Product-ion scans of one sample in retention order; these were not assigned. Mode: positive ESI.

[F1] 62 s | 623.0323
269.937 = 40
289.945 = 52
290.927 = 41
331.954 = 89
333.948 = 38
351.959 = 84
353.955 = 41
393.971 = 163
413.976 = 122
415.972 = 134
455.988 = 169
457.982 = 49
475.992 = 187
477.989 = 369
478.988 = 36
540.006 = 904
541.008 = 113
558.017 = 331
559.017 = 46
623.032 = 999

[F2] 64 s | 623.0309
125.993 = 38
269.937 = 48
287.947 = 41
289.942 = 64
290.926 = 38
291.936 = 41
329.958 = 42
331.954 = 106
333.948 = 39
351.959 = 86
352.945 = 41
353.955 = 58
373.964 = 49
391.972 = 39
393.969 = 228
395.965 = 46
413.975 = 151
415.972 = 152
455.985 = 197
457.983 = 63
475.992 = 235
477.988 = 401
478.989 = 45
540.005 = 999
541.008 = 137
558.015 = 342
559.020 = 45
623.031 = 885

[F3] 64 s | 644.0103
106.011 = 51
168.013 = 60
191.956 = 72
270.920 = 51
290.977 = 73
310.944 = 62
334.929 = 44
340.974 = 60
351.962 = 44
406.038 = 63
415.975 = 61
455.993 = 47
475.554 = 47
478.957 = 45
480.992 = 45
502.005 = 51
505.002 = 45
518.001 = 160
540.014 = 61
542.011 = 108
557.172 = 49
561.990 = 91
582.015 = 155
583.000 = 50
602.021 = 999
603.013 = 121
604.023 = 74
617.964 = 72
637.984 = 120
639.957 = 62
640.997 = 82
641.950 = 76
644.008 = 870

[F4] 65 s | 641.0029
215.062 = 30
268.986 = 30
280.987 = 53
288.020 = 36
294.156 = 39
310.982 = 40
373.050 = 35
518.011 = 58
540.015 = 108
582.010 = 158
602.023 = 999
603.006 = 44
604.027 = 68
619.958 = 36
631.008 = 35
641.006 = 132

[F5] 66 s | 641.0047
203.014 = 35
237.064 = 47
247.114 = 35
281.010 = 47
364.077 = 52
393.967 = 40
394.978 = 54
408.940 = 39
429.968 = 54
477.998 = 68
479.000 = 43
500.799 = 45
518.010 = 61
540.001 = 67
562.012 = 39
564.016 = 45
582.009 = 189
602.023 = 999
603.022 = 365
604.020 = 117
615.942 = 45
617.977 = 59
622.016 = 60
631.002 = 64
640.996 = 95

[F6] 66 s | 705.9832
120.985 = 60
191.062 = 53
211.021 = 57
352.945 = 64
387.014 = 55
405.015 = 90
421.923 = 57
527.993 = 52
532.017 = 65
537.995 = 53
539.957 = 69
539.999 = 74
571.650 = 57
573.969 = 77
582.028 = 105
602.017 = 570
622.048 = 65
640.990 = 57
644.012 = 999
645.013 = 227
685.958 = 115
703.962 = 102
705.986 = 806

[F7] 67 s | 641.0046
337.195 = 31
341.211 = 22
365.105 = 35
447.046 = 22
453.980 = 28
455.994 = 41
457.991 = 21
495.977 = 25
518.010 = 77
519.013 = 27
538.015 = 40
540.012 = 42
561.545 = 32
562.017 = 39
582.018 = 39
602.023 = 999
603.028 = 209
615.922 = 21
619.961 = 56
631.008 = 21
637.990 = 26
640.997 = 119

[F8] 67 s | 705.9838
166.984 = 39
175.996 = 38
334.967 = 52
356.248 = 41
448.236 = 40
511.929 = 37
516.150 = 40
582.021 = 67
583.022 = 41
602.029 = 476
603.018 = 41
622.027 = 81
644.012 = 999
644.832 = 37
645.010 = 135
657.971 = 61
685.964 = 101
690.227 = 44
705.989 = 294

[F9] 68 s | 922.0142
224.036 = 34
256.080 = 38
263.107 = 43
362.156 = 34
471.184 = 44
617.476 = 34
622.028 = 170
644.028 = 90
677.994 = 47
713.963 = 34
789.980 = 34
856.244 = 34
922.013 = 999

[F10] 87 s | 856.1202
235.051 = 39
235.094 = 999
236.096 = 112
237.043 = 46
239.085 = 73
255.087 = 54
260.046 = 53
287.042 = 52
335.188 = 40
378.138 = 48
615.048 = 39
620.999 = 53
622.031 = 113
644.026 = 209
699.524 = 41

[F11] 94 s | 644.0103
125.989 = 75
263.911 = 67
264.929 = 69
271.970 = 62
280.966 = 57
290.938 = 56
301.093 = 56
306.940 = 52
310.939 = 67
327.995 = 58
333.945 = 60
345.957 = 51
352.935 = 58
373.964 = 69
393.976 = 58
411.158 = 68
412.970 = 114
453.988 = 61
477.993 = 104
517.997 = 124
540.002 = 136
541.043 = 62
541.993 = 59
564.012 = 69
565.936 = 65
582.011 = 139
602.022 = 981
603.040 = 230
624.017 = 56
637.971 = 92
638.992 = 66
640.992 = 114
644.006 = 999

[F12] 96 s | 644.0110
112.008 = 61
145.997 = 59
168.973 = 52
204.972 = 61
215.911 = 62
240.103 = 63
248.981 = 52
249.960 = 76
249.989 = 50
277.977 = 52
289.995 = 53
291.999 = 49
331.945 = 48
351.938 = 53
363.441 = 54
371.969 = 59
393.965 = 116
417.972 = 50
437.976 = 54
455.997 = 52
477.984 = 105
510.984 = 52
517.993 = 168
538.004 = 70
540.006 = 52
582.015 = 206
599.958 = 50
602.020 = 999
603.028 = 215
604.009 = 49
617.956 = 70
619.973 = 66
622.045 = 79
637.974 = 73
639.985 = 95
644.016 = 976

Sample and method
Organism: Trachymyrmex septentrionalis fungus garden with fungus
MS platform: maXis
Strain: JKS1884
Method: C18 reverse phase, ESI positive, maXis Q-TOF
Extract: dichloromethane-methanol 2:1
Material: fungus garden
Data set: 3D Trachymyrmex septentrionalis fungus garden colonized with JKS1884 - deconstruction
